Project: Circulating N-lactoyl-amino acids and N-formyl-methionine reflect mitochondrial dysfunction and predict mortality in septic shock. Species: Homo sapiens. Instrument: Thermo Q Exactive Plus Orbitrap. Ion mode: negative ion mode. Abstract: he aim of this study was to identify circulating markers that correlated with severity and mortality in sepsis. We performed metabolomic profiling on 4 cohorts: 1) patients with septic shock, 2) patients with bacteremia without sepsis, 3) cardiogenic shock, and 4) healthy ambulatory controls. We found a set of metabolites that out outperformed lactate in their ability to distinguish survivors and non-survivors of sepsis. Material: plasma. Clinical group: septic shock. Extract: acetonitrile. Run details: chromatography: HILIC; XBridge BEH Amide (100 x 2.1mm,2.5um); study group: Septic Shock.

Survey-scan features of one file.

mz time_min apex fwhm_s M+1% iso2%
214.022 3.01 9.7e5 17 8 -
208.985 3.01 6.3e5 18 - -
151.017 3.01 3.4e5 12 - -
92.035 3.01 3.0e5 7 - -
93.010 3.01 1.5e5 160 - -
383.000 3.01 1.1e5 11 - -
156.012 3.01 7.1e4 113 - -
268.996 3.01 5.7e4 15 - -
302.883 3.01 5.4e4 9 - -
123.056 3.01 5.3e4 29 - -
438.050 3.01 4.4e4 10 - -
216.014 3.01 4.3e4 20 - -
290.944 3.01 3.8e4 11 - -
343.053 3.03 5.1e5 16 17 -
151.089 3.03 2.9e5 7 - -
97.041 3.03 2.6e5 115 - -
233.029 3.03 2.5e5 12 - -
333.084 3.03 2.4e5 11 22 -
347.024 3.03 1.7e5 12 - -
341.110 3.03 1.3e5 11 - -
303.036 3.03 9.2e4 12 - -
143.021 3.03 5.7e4 22 - -
103.004 3.05 7.8e5 16 - -
155.002 3.05 6.2e5 12 - -
150.966 3.05 2.6e5 7 - -
313.079 3.05 1.5e5 15 - -
355.066 3.05 9.8e4 9 - -
106.041 3.05 9.5e4 33 - -
150.019 3.05 7.5e4 15 - -
152.043 3.05 7.0e4 16 - -
179.047 3.05 6.8e4 16 - -
188.982 3.05 6.3e4 16 - -
156.001 3.05 6.1e4 10 - -
242.985 3.05 5.8e4 39 - -
258.024 3.05 4.1e4 6 - -
213.078 3.05 3.8e4 8 - -
173.008 3.07 9.2e5 17 6 -
124.002 3.07 2.5e5 32 - -
262.620 3.07 1.5e5 12 43 -
216.033 3.07 1.4e5 11 - -
235.008 3.07 8.9e4 9 - -
311.063 3.07 7.9e4 17 - -
365.035 3.07 7.9e4 15 - -
120.057 3.07 6.1e4 30 - -
315.032 3.07 4.8e4 5 - -
374.048 3.07 4.7e4 16 - -
177.040 3.09 3.0e5 16 - -
329.056 3.09 3.0e5 17 - -
200.033 3.09 1.6e5 6 - -
255.011 3.09 1.2e5 9 - -
213.001 3.09 1.1e5 6 - -
99.007 3.09 1.0e5 12 - -
344.208 3.09 7.5e4 10 - -
349.101 3.09 7.2e4 8 - -
111.009 3.09 7.2e4 52 - -
260.054 3.09 6.9e4 7 - -
190.994 3.09 5.8e4 5 - -
135.065 3.09 5.1e4 17 - -
191.108 3.09 4.9e4 29 - -
181.009 3.09 4.9e4 5 - -
230.966 3.09 4.5e4 16 - -
132.075 3.09 4.4e4 17 - -
135.012 3.09 4.0e4 7 - -
141.092 3.11 7.1e5 11 10 -
91.030 3.11 2.8e5 16 - -
236.009 3.13 2.6e5 5 - -
245.130 3.13 9.3e4 8 - -
238.007 3.13 7.4e4 6 - -
807.522 3.13 7.0e4 6 - -
284.187 3.13 5.2e4 7 - -
240.197 3.13 5.0e4 6 - -
186.056 3.15 6.3e5 11 15 -
142.066 3.15 3.0e5 11 - -
202.072 3.15 2.0e5 11 - -
135.066 3.15 1.8e5 6 - -
119.947 3.15 1.5e5 5 - -
195.087 3.15 1.4e5 9 - -
395.096 3.15 1.2e5 7 - -
303.083 3.15 1.2e5 11 - -
239.009 3.15 1.1e5 5 - -
422.121 3.15 7.3e4 6 - -
213.017 3.17 8.0e5 9 - -
195.811 3.17 2.7e5 19 - -
215.014 3.17 2.4e5 14 - -
199.805 3.17 1.9e5 13 - -
378.122 3.17 1.2e5 6 - -
201.027 3.17 1.1e5 7 - -
373.064 3.17 1.0e5 18 - -
380.119 3.17 7.1e4 6 - -
317.066 3.17 6.3e4 7 - -
425.121 3.17 5.4e4 5 - -
96.922 3.19 7.0e5 6 - -
286.925 3.19 6.8e5 8 - -
134.061 3.19 6.8e5 6 - -
269.151 3.19 3.2e5 7 - -
250.949 3.19 2.2e5 6 - -
290.919 3.19 2.2e5 8 - -
306.057 3.19 2.0e5 8 - -
92.026 3.19 1.7e5 24 - -
281.106 3.19 1.7e5 7 - -
178.041 3.19 1.5e5 12 - -
252.946 3.19 1.4e5 7 - -
224.819 3.19 1.1e5 12 - -
356.140 3.19 1.1e5 7 - -
192.990 3.19 9.0e4 8 - -
191.011 3.19 8.9e4 14 - -
320.164 3.19 8.7e4 5 - -
339.051 3.19 8.5e4 6 - -
129.024 3.19 7.7e4 14 - -
220.065 3.19 7.7e4 5 - -
283.103 3.19 6.6e4 5 - -
191.027 3.19 6.3e4 13 - -
191.013 3.19 6.3e4 6 - -
581.241 3.19 6.2e4 21 - -
118.970 3.19 5.6e4 9 - -
233.045 3.19 5.5e4 8 - -
309.055 3.19 5.3e4 12 - -
149.987 3.19 5.1e4 8 - -
302.899 3.19 4.8e4 7 - -
129.023 3.19 4.1e4 7 - -
171.008 3.21 7.7e5 7 - -
111.020 3.21 7.6e5 8 - -
94.981 3.21 7.2e5 13 - -
288.922 3.21 6.4e5 8 - -
349.167 3.21 3.2e5 14 46 -
159.030 3.21 3.0e5 30 - -
280.037 3.21 2.4e5 8 - -
275.036 3.21 1.4e5 13 - -
228.813 3.21 7.8e4 10 - -
236.056 3.21 7.1e4 9 - -
342.032 3.21 6.6e4 5 - -
152.939 3.21 5.6e4 8 - -
200.056 3.21 5.6e4 9 - -
140.035 3.21 5.5e4 7 - -
136.892 3.23 9.6e5 16 - -
85.030 3.23 7.6e5 12 8 -
266.804 3.23 5.2e5 12 - -
294.993 3.23 4.5e5 12 - -
170.997 3.23 4.5e5 10 - -
144.045 3.23 3.9e5 8 - -
484.284 3.23 2.6e5 9 - -
328.757 3.23 2.4e5 13 - -
186.041 3.23 2.2e5 30 - -
147.030 3.23 2.1e5 13 - -
324.762 3.23 1.9e5 8 - -
245.026 3.23 1.9e5 8 - -
132.900 3.23 1.7e5 14 - -
110.025 3.23 1.4e5 12 - -
311.097 3.23 1.4e5 12 - -
179.048 3.23 1.4e5 7 - -
367.156 3.23 1.3e5 8 - -
293.997 3.23 1.2e5 10 - -
282.033 3.23 1.1e5 6 - -
167.837 3.23 1.0e5 16 - -
348.088 3.23 9.8e4 15 - -
186.077 3.23 9.6e4 12 - -
281.020 3.23 9.4e4 6 - -
503.116 3.23 9.2e4 10 - -
330.754 3.23 9.1e4 10 - -
299.090 3.23 8.5e4 7 - -
214.837 3.23 7.7e4 9 - -
388.713 3.23 6.4e4 9 - -
136.028 3.23 6.3e4 8 - -
460.648 3.23 6.2e4 10 - -
239.040 3.23 5.8e4 5 - -
196.843 3.23 5.8e4 12 - -
300.749 3.23 5.3e4 10 - -
158.871 3.23 5.3e4 8 - -
467.139 3.23 4.4e4 9 - -
268.801 3.25 8.5e5 12 - -
207.087 3.25 7.0e5 10 13 -
113.049 3.25 6.9e5 9 - -
270.798 3.25 5.6e5 12 - -
98.025 3.25 5.1e5 31 - -
208.845 3.25 4.4e5 12 - -
311.071 3.25 4.3e5 13 - -
197.032 3.25 4.2e5 9 - -
310.105 3.25 4.0e5 13 19 -
197.808 3.25 3.9e5 18 - -
135.895 3.25 3.8e5 14 - -
154.881 3.25 3.3e5 12 - -
212.839 3.25 3.1e5 12 - -
257.078 3.25 1.9e5 9 - -
272.795 3.25 1.8e5 12 - -
219.037 3.25 1.6e5 13 - -
168.858 3.25 1.5e5 10 - -
226.816 3.25 1.5e5 12 - -
245.140 3.25 1.5e5 9 - -
204.030 3.25 1.5e5 14 - -
291.076 3.25 1.3e5 7 - -
137.892 3.25 1.2e5 14 - -
166.860 3.25 1.2e5 13 - -
110.036 3.25 1.1e5 10 - -
169.834 3.25 1.1e5 15 - -
261.007 3.25 8.7e4 14 - -
218.031 3.25 8.7e4 12 - -
301.052 3.25 8.0e4 15 - -
277.096 3.25 7.2e4 13 - -
135.971 3.25 6.9e4 41 - -
189.004 3.25 6.8e4 15 - -
442.677 3.25 6.7e4 7 - -
77.040 3.25 6.6e4 7 - -
402.689 3.25 6.2e4 13 - -
83.014 3.25 5.7e4 15 - -
373.102 3.25 5.6e4 6 - -
226.996 3.25 5.4e4 13 - -
277.033 3.25 4.9e4 14 - -
501.227 3.25 4.8e4 6 - -
198.840 3.25 4.6e4 7 - -
413.219 3.25 4.4e4 8 - -
210.842 3.27 6.1e5 12 - -
149.045 3.27 6.0e5 12 - -
71.014 3.27 5.8e5 14 - -
98.967 3.27 5.0e5 12 - -
250.093 3.27 4.4e5 9 - -
284.775 3.27 2.8e5 13 - -
326.760 3.27 2.5e5 12 - -
211.061 3.27 2.4e5 13 - -
258.992 3.27 2.0e5 14 - -
282.778 3.27 1.6e5 13 - -
329.153 3.27 1.4e5 13 - -
371.105 3.27 1.3e5 16 - -
148.022 3.27 1.1e5 8 - -
173.057 3.27 1.0e5 12 - -
488.193 3.27 9.5e4 12 - -
288.769 3.27 8.4e4 10 - -
182.046 3.27 8.1e4 10 - -
268.029 3.27 8.0e4 10 - -
443.257 3.27 7.7e4 9 - -
248.096 3.27 7.4e4 13 - -
315.136 3.27 7.3e4 13 - -
180.067 3.27 7.1e4 13 - -
257.044 3.27 7.1e4 12 - -
173.039 3.27 6.7e4 30 - -
327.067 3.27 6.7e4 13 - -
407.100 3.27 6.3e4 10 - -
526.248 3.27 5.9e4 6 - -
341.027 3.27 5.9e4 5 - -
263.063 3.29 8.0e5 13 - -
108.902 3.29 5.4e5 15 - -
161.009 3.29 4.1e5 18 - -
188.093 3.29 3.4e5 14 - -
265.061 3.29 2.5e5 12 - -
286.772 3.29 2.4e5 12 - -
149.025 3.29 2.3e5 8 - -
182.028 3.29 2.1e5 14 - -
145.014 3.29 1.7e5 14 - -
112.012 3.29 1.6e5 6 - -
142.014 3.29 1.6e5 16 - -
267.135 3.29 1.3e5 13 - -
384.718 3.29 1.2e5 10 - -
284.065 3.29 1.2e5 8 - -
162.023 3.29 1.2e5 13 - -
123.902 3.29 1.2e5 20 - -
386.715 3.29 1.2e5 10 - -
182.032 3.29 1.1e5 14 - -
514.302 3.29 1.1e5 8 - -
240.028 3.29 1.1e5 9 - -
344.731 3.29 1.1e5 10 - -
271.041 3.29 1.0e5 14 - -
181.042 3.29 9.9e4 8 - -
398.104 3.29 9.0e4 14 - -
112.090 3.29 8.1e4 10 - -
195.103 3.29 7.8e4 12 - -
177.972 3.29 7.3e4 10 - -
342.078 3.29 7.2e4 13 - -
340.736 3.29 7.1e4 12 - -
476.193 3.29 7.1e4 15 - -
250.072 3.29 6.8e4 8 - -
273.057 3.29 6.8e4 13 - -
400.692 3.29 6.6e4 12 - -
112.896 3.29 5.7e4 15 - -
134.047 3.29 5.7e4 38 - -
444.674 3.29 5.6e4 10 - -
132.954 3.29 5.5e4 24 - -
270.044 3.29 4.9e4 13 - -
193.062 3.31 9.9e5 10 11 -
477.104 3.31 8.3e5 14 22 -
217.027 3.31 7.1e5 12 - -
255.135 3.31 6.4e5 16 17 -
147.066 3.31 3.8e5 9 - -
110.899 3.31 3.4e5 15 - -
261.087 3.31 3.0e5 7 - -
219.024 3.31 2.9e5 10 - -
304.003 3.31 2.3e5 8 - -
231.028 3.31 2.1e5 14 - -
293.176 3.31 1.9e5 14 - -
175.025 3.31 1.6e5 16 - -
158.939 3.31 1.5e5 19 - -
279.099 3.31 1.4e5 12 - -
112.092 3.31 1.4e5 12 - -
342.734 3.31 1.4e5 12 - -
222.077 3.31 1.4e5 12 - -
245.013 3.31 1.3e5 12 - -
300.068 3.31 1.3e5 13 - -
263.084 3.31 1.1e5 5 - -
175.001 3.31 9.3e4 12 - -
306.000 3.31 9.2e4 6 - -
225.065 3.31 8.9e4 6 - -
292.071 3.31 8.4e4 7 - -
178.035 3.31 8.3e4 9 - -
208.061 3.31 7.9e4 12 - -
112.065 3.31 7.6e4 8 - -
257.151 3.31 6.0e4 10 - -
221.053 3.31 5.8e4 12 - -
173.045 3.31 5.7e4 16 - -
262.060 3.31 4.9e4 10 - -
313.119 3.31 4.8e4 5 - -
199.007 3.31 4.7e4 12 - -
567.317 3.31 3.8e4 12 - -
190.054 3.33 9.1e5 13 8 5
164.839 3.33 3.9e5 13 - -
137.036 3.33 3.8e5 23 - -
173.004 3.33 3.2e5 14 - -
158.082 3.33 3.1e5 15 - -
447.093 3.33 2.3e5 9 - -
200.034 3.33 2.3e5 9 - -
347.038 3.33 2.2e5 8 - -
465.249 3.33 2.2e5 13 31 -
174.964 3.33 1.8e5 12 - -
167.002 3.33 1.8e5 20 - -
222.968 3.33 1.7e5 13 - -
135.045 3.33 1.7e5 14 - -
249.088 3.33 1.7e5 16 - -
163.040 3.33 1.6e5 14 - -
119.050 3.33 1.5e5 13 - -
495.296 3.33 1.4e5 20 45 -
249.034 3.33 1.4e5 7 - -
343.995 3.33 1.4e5 16 - -
172.098 3.33 1.3e5 9 - -
439.161 3.33 1.2e5 15 - -
230.013 3.33 1.1e5 11 - -
93.002 3.33 1.1e5 9 - -
202.032 3.33 8.6e4 7 - -
175.098 3.33 8.2e4 13 - -
361.151 3.33 8.2e4 14 - -
140.986 3.33 7.8e4 18 - -
93.046 3.33 7.4e4 11 - -
312.074 3.33 7.1e4 15 - -
233.025 3.33 6.2e4 14 - -
220.061 3.33 6.0e4 9 - -
249.065 3.33 5.7e4 12 - -
200.986 3.33 5.6e4 16 - -
171.831 3.33 5.4e4 15 - -
92.931 3.33 4.9e4 8 - -
273.008 3.33 4.8e4 9 - -
164.058 3.35 7.1e5 8 - -
197.046 3.35 3.9e5 12 - -
220.971 3.35 3.7e5 15 - -
315.042 3.35 2.9e5 20 - -
210.932 3.35 2.5e5 11 - -
214.997 3.35 1.8e5 13 - -
132.868 3.35 1.6e5 42 - -
529.267 3.35 1.2e5 12 - -
277.089 3.35 1.0e5 9 - -
386.065 3.35 9.4e4 14 - -
94.030 3.35 7.8e4 9 - -
510.279 3.35 7.7e4 10 - -
250.981 3.35 6.6e4 12 - -
159.845 3.35 5.9e4 12 - -
369.052 3.35 4.6e4 6 - -
291.083 3.35 4.3e4 14 - -
311.912 3.35 3.8e4 22 - -
208.935 3.37 5.8e5 12 - -
346.092 3.37 2.6e5 8 - -
166.835 3.37 1.6e5 21 - -
367.055 3.37 1.3e5 8 - -
234.931 3.37 9.2e4 35 - -
349.035 3.37 8.9e4 9 - -
329.923 3.37 7.5e4 18 - -
181.044 3.37 7.0e4 6 - -
209.934 3.37 6.0e4 10 - -
252.942 3.39 3.5e5 35 - -
330.919 3.39 3.4e5 19 - -
310.116 3.39 1.9e5 8 - -
254.939 3.39 1.4e5 35 - -
331.078 3.39 6.0e4 6 - -
509.275 3.40 2.0e5 19 - -
187.019 3.40 1.0e5 13 - -
385.028 3.40 9.4e4 8 - -
282.052 3.40 8.7e4 7 - -
172.958 3.40 6.7e4 29 - -
253.942 3.40 6.6e4 22 - -
313.908 3.40 3.8e4 17 - -
245.078 3.42 7.9e5 10 10 -
185.022 3.42 2.7e5 13 - -
305.099 3.42 1.0e5 8 - -
276.055 3.42 9.7e4 8 - -
158.119 3.42 5.2e4 7 - -
114.031 3.45 3.7e5 9 - -
193.013 3.45 3.0e5 10 - -
97.005 3.45 2.6e5 9 - -
258.921 3.45 2.4e5 22 - -
195.010 3.45 1.1e5 9 - -
253.019 3.45 6.1e4 12 - -
158.034 3.45 5.3e4 10 - -
259.921 3.45 4.0e4 17 - -
276.932 3.47 9.1e4 22 - -
349.167 3.47 5.3e4 5 - -
381.050 3.47 3.9e4 17 - -
